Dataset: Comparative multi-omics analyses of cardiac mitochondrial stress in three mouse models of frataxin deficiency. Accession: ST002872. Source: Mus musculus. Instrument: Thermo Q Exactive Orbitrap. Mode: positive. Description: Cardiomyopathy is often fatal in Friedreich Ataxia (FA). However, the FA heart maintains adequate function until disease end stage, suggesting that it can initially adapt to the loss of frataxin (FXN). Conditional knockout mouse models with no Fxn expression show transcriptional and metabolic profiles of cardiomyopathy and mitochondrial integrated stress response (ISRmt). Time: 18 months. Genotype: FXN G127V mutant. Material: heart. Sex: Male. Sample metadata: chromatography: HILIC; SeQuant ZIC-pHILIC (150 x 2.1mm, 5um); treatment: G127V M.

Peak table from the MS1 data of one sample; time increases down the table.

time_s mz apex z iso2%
581 234.077 2.7e5 - -
581 168.077 1.2e5 - -
581 275.085 1.1e5 - -
581 285.043 6.5e4 - -
581 301.021 5.0e4 - -
581 264.133 4.1e4 - -
581 250.051 4.1e4 - -
581 263.073 4.1e4 - -
581 239.139 3.5e4 - -
581 361.042 2.5e4 - -
581 830.127 2.4e4 - -
582 786.166 3.3e5 1 8
582 148.097 1.5e5 - -
582 808.147 8.8e4 - -
582 273.108 6.2e4 - -
582 252.108 5.5e4 - -
582 234.097 4.0e4 - -
582 265.059 3.6e4 - -
582 123.092 3.1e4 - -
582 339.060 3.1e4 - -
582 302.091 3.1e4 - -
583 276.192 3.0e5 - -
583 263.061 2.6e5 - -
583 210.097 1.9e5 - -
583 320.066 1.7e5 - -
583 279.039 1.4e5 1 -
583 101.071 1.0e5 - -
583 207.081 6.9e4 - -
583 164.092 4.0e4 - -
583 198.113 4.0e4 - -
583 420.332 3.8e4 - -
583 198.089 3.7e4 - -
583 113.035 3.3e4 - -
583 198.168 3.1e4 - -
583 294.228 2.9e4 - -
583 239.128 2.5e4 - -
583 205.119 2.4e4 - -
585 372.084 6.6e4 - -
585 362.083 5.5e4 - -
585 164.136 3.9e4 - -
585 255.083 3.3e4 - -
585 164.082 2.8e4 - -
586 350.102 3.4e5 1 -
586 179.064 9.2e4 - -
586 356.078 8.8e4 - -
586 340.101 8.7e4 - -
586 72.055 8.6e4 - -
586 293.053 8.4e4 - -
586 136.022 6.3e4 - -
586 410.108 5.4e4 - -
586 154.086 5.3e4 - -
586 171.138 5.2e4 - -
586 172.170 4.5e4 - -
586 172.097 4.3e4 - -
586 153.102 4.0e4 - -
586 186.034 3.5e4 - -
587 411.162 2.4e5 - -
587 296.066 1.8e5 - -
587 307.110 1.5e5 - -
587 228.232 1.1e5 - -
587 438.180 1.0e5 - -
587 164.071 7.7e4 - -
587 323.075 7.4e4 - -
587 221.019 6.9e4 - -
588 673.301 1.1e5 - -
588 342.120 9.0e4 - -
588 345.137 7.9e4 - -
588 759.222 6.6e4 - -
588 159.100 6.1e4 - -
588 166.098 5.8e4 - -
590 547.253 2.4e5 1 -
590 432.162 2.0e5 - -
590 416.185 1.7e5 - -
590 609.794 9.7e4 - -
590 782.387 8.2e4 - -
591 72.055 3.3e5 - -
591 520.250 3.0e5 - -
591 547.268 2.4e5 - -
591 515.213 1.0e5 - -
592 170.033 2.3e5 - -
592 919.497 2.0e5 - -
592 798.414 1.7e5 - -
592 361.114 1.5e5 - -
592 675.329 1.4e5 - -
592 810.406 1.4e5 - -
592 929.482 1.2e5 - -
592 259.107 1.1e5 - -
592 667.341 9.9e4 - -
592 694.301 9.6e4 - -
592 257.091 6.1e4 - -
593 214.067 1.7e5 - -
593 237.083 1.5e5 - -
593 184.073 1.5e5 - -
593 285.116 1.2e5 - -
593 536.165 5.3e4 - -
593 684.203 4.9e4 - -
593 195.085 4.1e4 - -
594 263.127 3.0e5 - -
594 177.075 1.7e5 - -
594 864.449 1.2e5 - -
